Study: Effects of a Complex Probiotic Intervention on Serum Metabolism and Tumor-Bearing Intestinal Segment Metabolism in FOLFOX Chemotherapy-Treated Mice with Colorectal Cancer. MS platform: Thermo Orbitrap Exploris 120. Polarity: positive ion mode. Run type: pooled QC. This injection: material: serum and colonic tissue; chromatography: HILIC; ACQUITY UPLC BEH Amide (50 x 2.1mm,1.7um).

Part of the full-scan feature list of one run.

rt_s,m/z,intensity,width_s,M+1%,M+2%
16,1072.307,7.3e6,3,82,94
16,723.142,6.6e6,3,62,55
16,611.167,6.6e6,2,-,-
16,248.058,6.6e6,3,-,-
16,70.022,6.1e6,3,-,-
16,736.542,5.2e6,3,56,-
16,634.540,4.9e6,3,-,-
16,879.282,4.6e6,3,72,36
16,559.131,4.5e6,2,48,-
16,878.281,4.3e6,3,-,-
16,633.150,4.1e6,3,66,-
16,593.157,4.1e6,3,59,-
16,299.061,4.0e6,3,-,-
16,322.077,3.8e6,3,-,-
16,502.316,6.0e7,2,33,6
16,421.317,6.0e7,2,-,-
16,530.347,5.1e7,2,-,-
16,393.286,4.4e7,2,23,-
16,485.289,3.2e7,2,-,-
16,376.259,2.0e7,2,-,-
16,408.293,1.9e7,3,-,-
16,449.348,1.6e7,2,-,-
16,340.230,7.2e6,2,-,-
17,415.211,1.3e8,2,28,-
17,453.167,3.0e7,3,-,-
17,502.373,2.5e7,2,-,-
17,437.193,1.4e7,3,-,-
17,296.258,1.3e7,3,-,-
17,298.274,6.6e6,3,-,-
17,280.263,6.3e6,3,-,-
17,459.350,5.5e6,3,-,-
17,424.363,4.0e6,3,-,-
18,460.269,2.0e8,3,30,-
18,432.237,1.1e8,2,-,-
18,228.196,1.0e7,3,-,-
18,339.289,5.3e6,3,-,-
18,468.389,4.7e6,4,-,-
18,512.415,4.5e6,5,-,-
18,821.528,5.6e6,4,-,-
18,634.452,4.7e6,2,-,-
19,732.553,9.4e7,3,43,-
19,734.568,4.6e7,2,43,11
19,756.553,2.4e7,3,46,-
19,730.538,1.4e7,3,43,-
19,724.527,1.3e7,2,48,21
19,750.542,1.0e7,2,38,-
19,748.527,1.0e7,2,-,-
19,746.567,8.4e6,3,46,-
19,768.552,7.4e6,4,49,-
19,744.552,5.4e6,2,44,-
19,774.541,5.2e6,3,44,-
19,752.557,5.2e6,3,51,-
19,764.521,4.9e6,2,-,-
19,720.552,4.2e6,3,-,-
19,740.521,4.1e6,2,55,-
19,706.538,1.5e7,5,42,11
19,754.536,6.0e6,5,49,-
20,798.539,7.6e6,4,45,19
20,796.524,7.3e6,4,49,-
22,332.331,2.8e7,7,24,3
22,189.066,1.1e7,5,12,-
22,237.123,9.7e6,5,13,-
22,221.095,8.2e6,6,8,4
22,217.154,7.5e6,4,9,-
22,196.097,6.1e6,4,10,-
23,189.123,1.3e7,4,9,-
23,169.076,1.1e7,4,11,-
23,267.134,8.2e6,3,10,-
23,191.081,7.8e6,5,12,-
23,247.165,4.5e6,4,13,-
23,265.121,4.2e6,3,15,-
23,171.091,4.0e6,3,-,-
23,223.154,3.9e6,5,13,-
23,173.071,3.3e7,3,10,-
23,203.139,2.5e7,4,10,-
23,233.149,2.5e7,3,10,-
23,104.070,1.9e7,3,4,-
23,108.055,6.2e6,11,-,-
23,212.164,6.0e6,3,-,-
23,325.248,4.7e6,3,-,-
23,175.086,4.2e6,3,-,-
23,243.170,3.8e6,3,-,-
24,253.118,1.8e7,3,14,-
24,90.055,1.6e7,3,-,-
24,330.337,1.4e7,2,21,-
24,358.368,1.4e7,3,24,-
24,134.081,8.0e6,3,-,-
24,219.134,5.7e6,4,10,-
24,209.138,4.1e6,3,-,-
24,445.233,4.0e6,3,-,-
25,370.277,1.5e7,3,24,-
25,409.271,5.4e6,2,-,-
25,767.563,4.8e6,2,-,-
25,302.305,3.8e6,2,-,-
25,274.273,1.2e9,3,17,2
25,304.300,8.7e7,4,22,2
26,318.300,1.5e7,3,20,-
27,195.123,1.5e7,3,9,-
27,217.104,9.2e6,3,8,-
27,240.180,4.3e6,3,10,-
